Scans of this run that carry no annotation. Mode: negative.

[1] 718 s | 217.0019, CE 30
132.980/5 174.991/100 217.002/76

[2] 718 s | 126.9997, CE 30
72.799/97 116.978/100

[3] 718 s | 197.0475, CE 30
110.074/13 115.038/44 115.075/100 123.997/11 139.006/26 154.946/52 176.928/19 182.003/13

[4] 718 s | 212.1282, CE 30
92.049/36 134.027/7 136.042/29 141.000/31 146.096/54 148.112/100 156.011/25

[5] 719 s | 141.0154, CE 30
73.723/87 80.447/85 92.709/89 108.593/100

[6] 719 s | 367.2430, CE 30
202.986/100 217.002/72 337.348/12

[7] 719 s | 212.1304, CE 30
92.049/31 136.042/23 141.000/30 146.096/48 148.112/100 156.011/20

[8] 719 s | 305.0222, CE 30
141.015/100 141.052/5

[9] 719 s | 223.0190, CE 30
99.005/4 141.015/100

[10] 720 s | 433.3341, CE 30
104.952/38 118.968/24 197.883/100 200.194/19 331.267/46 373.312/27

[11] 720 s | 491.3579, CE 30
82.048/22 206.886/24 391.234/100 409.245/47 409.395/22 410.436/26

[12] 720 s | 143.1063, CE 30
89.140/6 100.588/8 101.832/6 143.106/100

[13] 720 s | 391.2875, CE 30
197.981/26 198.002/38 331.267/100

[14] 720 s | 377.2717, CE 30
84.807/46 122.045/65 199.364/100 199.384/87 206.821/51 294.947/55

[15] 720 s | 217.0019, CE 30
132.980/4 156.942/4 174.991/100 217.002/76

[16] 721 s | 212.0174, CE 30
92.049/33 134.027/6 136.042/25 141.000/34 146.096/45 148.112/100 156.011/22

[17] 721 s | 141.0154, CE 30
73.914/50 81.083/64 85.083/65 87.105/70 91.030/62 95.997/56 105.004/70 108.901/63 113.913/100 118.071/59 119.891/62 127.864/64 128.899/74 129.008/61

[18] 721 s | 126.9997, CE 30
126.903/100

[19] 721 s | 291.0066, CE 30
127.000/100 141.015/53

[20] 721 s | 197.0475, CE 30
77.058/9 115.038/45 115.075/100 129.053/11 139.005/36 154.947/16 176.928/12

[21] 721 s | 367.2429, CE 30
87.880/10 174.991/18 202.986/100 217.002/85 217.039/12 237.057/11 298.864/11

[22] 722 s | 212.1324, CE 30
92.049/31 134.026/7 136.042/25 141.000/33 146.096/50 148.112/100 156.011/22

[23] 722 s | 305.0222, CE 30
141.015/100

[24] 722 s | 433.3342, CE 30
75.036/50 77.924/46 93.015/61 118.968/73 200.842/100 236.937/53 290.897/54 331.267/93

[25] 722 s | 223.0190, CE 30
141.015/100

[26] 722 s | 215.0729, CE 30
143.999/3 147.100/6 149.115/12 154.946/41 172.956/5 196.993/4 215.073/100

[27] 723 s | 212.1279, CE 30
92.049/32 136.042/23 141.000/36 146.096/49 148.112/100 156.011/21

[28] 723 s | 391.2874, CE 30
80.967/21 88.884/21 146.182/22 197.976/43 197.996/68 299.789/22 304.210/31 314.266/26 322.664/22 329.992/22 331.267/100

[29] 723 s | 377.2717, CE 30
70.354/51 78.160/56 83.769/52 84.721/63 135.295/58 154.930/54 164.358/60 165.886/48 201.030/100 268.576/58

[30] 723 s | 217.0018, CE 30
132.980/4 174.991/100 217.002/72

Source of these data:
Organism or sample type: Homo sapiens
Instrument: Thermo Q Exactive Plus Orbitrap
Sample: material: jejunum lumen supernatant; time: time point 16; method: CSH, negative mode; factor: Time point 16
Data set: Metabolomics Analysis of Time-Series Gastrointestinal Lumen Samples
